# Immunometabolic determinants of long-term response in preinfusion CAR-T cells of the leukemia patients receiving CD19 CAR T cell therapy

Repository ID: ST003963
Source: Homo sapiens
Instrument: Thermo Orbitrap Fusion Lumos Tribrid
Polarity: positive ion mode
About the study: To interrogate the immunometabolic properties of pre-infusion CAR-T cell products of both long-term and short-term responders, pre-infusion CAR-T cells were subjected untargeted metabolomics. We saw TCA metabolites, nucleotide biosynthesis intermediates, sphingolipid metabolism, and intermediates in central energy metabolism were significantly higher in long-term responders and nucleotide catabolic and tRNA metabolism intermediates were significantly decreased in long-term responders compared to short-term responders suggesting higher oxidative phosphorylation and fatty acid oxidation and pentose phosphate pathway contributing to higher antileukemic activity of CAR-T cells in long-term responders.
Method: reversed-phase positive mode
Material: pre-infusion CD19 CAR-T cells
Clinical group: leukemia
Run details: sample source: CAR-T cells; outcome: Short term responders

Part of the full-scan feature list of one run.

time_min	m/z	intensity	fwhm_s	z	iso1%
8.03	361.1954	3.2e5	3	1	25
8.03	379.2061	2.8e5	3	-	-
8.03	615.3372	1.5e5	2	-	-
8.04	124.0869	4.5e5	3	-	-
8.04	178.2854	4.2e5	6	-	-
8.05	385.3466	2.6e5	3	-	-
8.05	448.2180	2.2e5	3	-	-
8.05	307.1886	1.8e5	5	-	-
8.05	285.0945	1.8e5	3	-	-
8.06	297.2426	1.0e6	4	1	18
8.06	116.0525	7.5e5	7	-	-
8.06	378.2124	4.2e5	3	-	-
8.07	135.0803	1.4e6	3	1	10
8.07	331.1307	1.2e6	3	1	15
8.07	139.9878	9.5e5	5	-	-
8.07	337.2352	7.0e5	4	1	15
8.07	397.2010	6.5e5	3	1	27
8.07	846.4423	6.2e5	3	1	56
8.07	295.1178	6.1e5	3	1	19
8.07	404.2200	5.7e5	2	1	21
8.07	279.2319	4.2e5	3	-	-
8.07	107.0855	3.8e5	3	-	-
8.07	851.3978	2.3e5	2	-	-
8.07	823.3794	2.2e5	2	-	-
8.07	425.1492	2.1e5	3	-	-
8.07	133.0643	2.0e5	2	-	-
8.07	445.2459	1.8e5	3	-	-
8.07	115.0541	1.6e5	3	-	-
8.07	105.0698	1.5e5	4	-	-
8.08	727.3878	8.9e5	3	1	44
8.08	446.2537	8.5e5	3	1	36
8.08	330.3368	8.2e5	3	1	21
8.08	458.2539	8.1e5	3	1	35
8.08	118.0651	5.6e5	5	-	-
8.08	483.2494	2.4e5	3	-	-
8.08	800.6487	2.1e5	20	1	65
8.08	117.0698	1.5e5	3	-	-
8.10	110.0199	3.0e5	49	-	-
8.10	298.3470	2.6e5	3	-	-
8.11	124.0523	1.2e6	10	-	-
8.11	123.0552	8.1e5	4	-	-
8.11	269.1395	2.0e5	3	-	-
8.12	295.1905	2.1e5	3	-	-
8.12	113.9636	1.2e6	10	-	-
8.12	139.9878	1.0e6	2	-	-
8.12	154.9902	6.0e5	66	-	-
8.12	235.1329	3.6e5	3	-	-
8.12	250.1187	2.4e5	2	-	-
8.13	178.2859	4.0e5	3	-	-
8.13	285.1881	3.2e5	16	-	-
8.13	325.1808	2.7e5	18	-	-
8.14	313.2376	2.0e5	7	-	-
8.14	431.0684	1.5e5	5	-	-
8.15	144.9822	8.0e5	68	-	-
8.15	269.1650	7.8e5	3	1	18
8.15	555.3142	7.3e5	3	1	34
8.15	550.3590	6.3e5	3	1	31
8.15	515.3218	6.1e5	3	1	31
8.15	429.2486	2.6e5	3	-	-
8.15	267.2320	1.6e5	6	-	-
8.16	489.0712	1.7e5	7	-	-
8.17	178.2831	3.7e5	3	-	-
8.17	674.5051	2.0e5	6	-	-
8.17	485.2383	1.5e5	2	-	-
8.18	628.1849	2.8e5	3	-	-
8.18	383.1678	1.6e5	4	-	-
8.19	371.3270	1.0e6	4	1	25
8.19	123.0552	8.2e5	5	-	-
8.19	268.2635	5.6e5	4	1	23
8.19	378.2124	2.6e5	4	-	-
8.19	393.3091	1.7e5	3	-	-
8.20	451.3205	1.6e5	2	1	41
8.21	116.0525	8.6e5	7	-	-
8.21	355.0701	7.7e5	4	1	27
8.21	259.2088	2.4e5	31	-	-
8.21	115.9640	2.3e5	55	-	-
8.23	908.5210	2.5e5	3	-	-
8.23	172.1695	2.5e5	3	-	-
8.23	369.2622	1.6e5	11	-	-
8.23	456.3534	1.5e5	2	-	-
8.24	139.9878	1.1e6	7	-	-
8.24	453.1677	5.3e5	7	-	-
8.24	332.3314	3.4e5	3	-	-
8.24	402.3581	2.2e5	2	-	-
8.24	140.1069	1.7e5	8	-	-
8.25	628.1842	9.8e5	3	1	28
8.25	611.1573	7.9e5	3	1	22
8.25	227.2007	6.5e5	4	1	16
8.25	633.1394	2.4e5	3	-	-
8.26	172.9563	1.6e5	43	-	-
8.27	111.0201	1.0e6	12	-	-
8.27	124.0523	9.6e5	4	-	-
8.27	684.2031	1.8e5	143	-	-
8.28	123.0552	7.7e5	10	1	10
8.28	494.8120	6.8e5	5	-	-
8.28	191.1795	6.1e5	8	1	17
8.28	251.1278	5.5e5	3	1	13
8.28	612.6283	3.2e5	55	-	-
8.28	640.4636	1.9e5	3	-	-
8.28	156.9906	1.7e5	43	-	-
8.28	209.1900	1.7e5	10	-	-
8.29	119.0855	8.7e5	6	1	9
8.29	135.1167	4.8e5	9	-	-
8.29	460.2697	4.4e5	6	1	44
8.29	629.5503	4.2e5	42	-	-
8.29	281.1384	3.6e5	6	-	-
8.29	596.4372	3.5e5	4	1	28
8.29	473.2646	2.5e5	3	-	-
8.29	195.1016	2.5e5	4	-	-
8.29	502.2932	2.2e5	4	-	-
8.29	454.1711	1.8e5	6	-	-
8.29	159.9691	1.7e5	45	-	-
8.29	488.3012	1.6e5	3	-	-
8.29	628.5385	1.5e5	23	-	-
8.30	552.4110	6.4e5	4	1	31
8.30	332.2797	3.5e5	6	1	25
8.30	460.2906	2.6e5	3	-	-
8.30	458.2751	1.7e5	3	-	-
8.31	443.3171	1.2e6	2	1	26
8.31	295.2269	1.1e6	5	1	18
8.31	508.3845	1.1e6	5	1	27
8.31	178.2825	4.8e5	3	-	-
8.31	149.0598	3.7e5	3	-	-
8.31	337.1048	2.3e5	3	-	-
8.31	790.5597	2.1e5	24	-	-
8.31	284.3312	1.9e5	3	-	-
8.31	195.1227	1.9e5	8	-	-
8.32	741.4035	1.0e6	3	1	38
8.32	288.2535	6.0e5	3	-	-
8.32	335.2196	5.0e5	9	1	28
8.32	701.4113	2.1e5	5	-	-
8.32	629.3535	2.1e5	3	-	-
8.32	283.2632	1.7e5	10	-	-
8.33	376.3059	1.2e6	6	1	21
8.33	378.2124	9.4e5	3	1	20
8.33	341.2688	2.2e5	6	-	-
8.34	426.3581	4.6e5	3	1	37
8.34	349.1989	1.8e5	3	-	-
8.34	395.2601	1.5e5	29	-	-
8.35	253.2163	2.2e5	7	-	-
8.35	170.0963	1.9e5	3	-	-
8.35	186.1853	1.7e5	6	-	-
8.36	113.9636	1.2e6	12	-	-
8.36	141.9586	9.6e5	49	-	-
8.36	614.6434	8.6e5	60	-	-
8.36	802.6623	6.7e5	57	-	-
8.36	627.5350	3.8e5	54	-	-
8.36	605.5504	3.6e5	42	-	-
8.36	100.5099	3.5e5	39	-	-
8.36	165.9828	3.3e5	61	-	-
8.36	613.6400	2.9e5	39	-	-
8.36	830.6842	2.6e5	44	-	-
8.36	630.5540	2.1e5	30	-	-
8.36	631.5646	1.8e5	15	-	-
8.36	195.9935	1.7e5	67	-	-
8.36	198.1853	1.6e5	3	-	-
8.36	202.0888	1.5e5	9	-	-
8.36	335.2403	1.5e5	22	-	-
8.37	124.0523	9.0e5	3	-	-
8.37	181.1588	2.3e5	59	-	-
8.37	355.2665	2.0e5	27	-	-
8.37	265.2163	1.5e5	8	-	-
8.38	300.2537	1.6e5	4	-	-
8.39	392.2546	8.1e5	3	1	25
8.39	494.8121	5.6e5	4	1	14
8.40	182.9853	7.7e5	62	-	-
8.40	642.6661	3.8e5	59	-	-
8.41	111.0201	1.2e6	26	-	-
8.41	326.3783	1.1e6	3	1	30
8.41	327.2532	2.7e5	5	-	-
8.41	354.2853	2.0e5	3	-	-
8.42	124.0523	9.4e5	5	-	-
8.42	341.2143	2.1e5	23	-	-
8.43	922.5373	5.0e5	5	1	61
8.43	367.2459	3.1e5	7	-	-
8.43	358.3682	7.6e5	3	1	25
8.44	244.2272	2.9e5	3	-	-
8.45	430.3893	1.4e6	4	1	25
8.45	369.3841	5.6e5	3	1	18
8.45	446.2752	1.5e5	3	-	-
8.46	113.9635	1.1e6	4	-	-
8.46	353.2508	3.2e5	35	-	-
8.46	368.3524	3.2e5	3	-	-
8.46	138.9952	1.9e5	38	-	-
8.47	139.9878	1.4e6	16	-	-
8.47	141.9833	5.4e5	74	-	-
8.47	223.9885	3.1e5	85	-	-
8.47	137.9874	2.4e5	7	-	-
8.47	402.3733	1.8e5	3	-	-
8.47	128.9507	1.6e5	29	-	-
8.48	123.0552	7.1e5	5	-	-
8.48	169.9772	2.4e5	34	-	-
8.48	385.3468	1.7e5	3	-	-
8.49	200.2009	9.1e5	3	1	14
8.49	477.1805	3.0e5	3	-	-
8.51	494.8120	5.8e5	2	-	-
8.51	303.8840	2.4e5	4	-	-
8.51	293.1748	2.3e5	3	-	-
8.51	422.7713	2.2e5	5	-	-
8.51	186.9564	1.7e5	13	-	-
